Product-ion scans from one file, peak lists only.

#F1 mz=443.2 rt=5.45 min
{"data": {"67.8": 74.7,"68.2": 65.2,"78.5": 63.5,"105.1": 100.0,"111.8": 61.4,"128.1": 75.0,"220.0": 96.7}}

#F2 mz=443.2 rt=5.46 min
{"data": {"53.1": 2.2,"54.0": 2.3,"58.7": 2.0,"106.5": 2.2,"174.5": 1.9,"209.7": 2.1,"212.8": 2.4,"215.6": 13.7,"304.3": 2.6,"443.2": 100.0}}

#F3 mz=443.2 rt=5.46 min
{"data": {"54.4": 45.6,"55.1": 43.5,"56.3": 59.4,"71.8": 57.9,"114.8": 46.2,"123.9": 49.7,"187.8": 48.1,"334.1": 49.1,"363.0": 55.6,"443.2": 100.0}}

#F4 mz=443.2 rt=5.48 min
{"data": {"55.8": 59.2,"64.3": 66.4,"70.2": 61.6,"94.4": 67.0,"166.7": 55.6,"193.1": 61.3,"220.0": 100.0,"314.7": 60.3,"443.2": 69.0}}

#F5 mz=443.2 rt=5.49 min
{"data": {"60.2": 4.3,"84.1": 5.2,"171.0": 5.2,"215.6": 25.4,"215.6": 8.1,"425.2": 5.5,"443.2": 100.0}}

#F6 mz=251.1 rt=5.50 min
{"data": {"60.5": 16.6,"82.6": 16.3,"122.3": 15.9,"132.1": 19.0,"165.1": 21.8,"174.5": 19.7,"177.0": 15.3,"183.5": 19.1,"215.6": 100.0,"215.7": 40.5,"221.2": 22.4}}

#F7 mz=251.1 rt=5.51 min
{"data": {"89.7": 12.0,"91.1": 18.0,"95.0": 15.8,"97.0": 14.3,"105.0": 14.3,"132.1": 16.8,"149.4": 14.2,"186.9": 15.7,"215.6": 100.0,"229.5": 12.2}}

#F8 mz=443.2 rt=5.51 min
{"data": {"78.4": 48.5,"144.6": 54.7,"173.0": 49.7,"193.6": 52.2,"211.2": 60.4,"220.0": 100.0,"223.1": 48.0,"358.6": 53.0}}

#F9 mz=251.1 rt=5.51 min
{"data": {"51.1": 15.6,"56.3": 16.2,"117.4": 15.5,"117.8": 20.4,"131.1": 25.3,"136.1": 16.3,"142.7": 17.5,"154.4": 17.6,"188.2": 25.5,"191.1": 17.0,"215.6": 100.0,"221.2": 90.0,"233.2": 35.2,"251.2": 20.0}}

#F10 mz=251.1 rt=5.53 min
{"data": {"50.6": 15.2,"52.6": 17.0,"53.7": 17.4,"55.4": 16.7,"60.2": 17.3,"75.3": 18.8,"97.0": 22.2,"109.1": 26.1,"114.3": 17.2,"114.4": 17.7,"116.5": 16.4,"123.1": 22.3,"136.9": 19.3,"159.1": 64.2,"187.1": 42.4,"191.1": 24.0,"218.1": 46.1,"221.2": 100.0,"233.2": 36.3,"251.1": 32.8,"251.2": 22.5}}

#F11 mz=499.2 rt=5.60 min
{"data": {"69.1": 4.7,"81.1": 5.4,"93.1": 3.9,"95.1": 6.5,"107.1": 5.3,"119.1": 5.8,"133.1": 4.4,"135.1": 3.6,"141.0": 29.2,"157.1": 6.3,"159.1": 4.4,"169.1": 5.2,"171.1": 3.8,"173.1": 6.6,"173.1": 4.8,"183.1": 5.1,"185.1": 4.4,"185.1": 3.4,"197.1": 5.8,"211.1": 5.8,"213.1": 3.9,"214.8": 8.3,"241.2": 4.6,"321.2": 100.0,"381.2": 39.5,"439.2": 5.9}}

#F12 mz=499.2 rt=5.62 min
{"data": {"69.1": 4.1,"81.1": 4.6,"95.1": 4.7,"107.1": 4.0,"119.1": 7.6,"121.1": 3.4,"133.1": 3.0,"141.0": 27.0,"145.1": 3.8,"157.1": 9.7,"171.1": 3.5,"173.1": 3.6,"185.1": 3.8,"185.1": 3.8,"187.1": 4.0,"211.1": 3.9,"214.8": 19.1,"248.2": 7.6,"249.2": 3.7,"304.2": 3.1,"321.2": 100.0,"381.2": 39.1,"439.2": 8.5}}
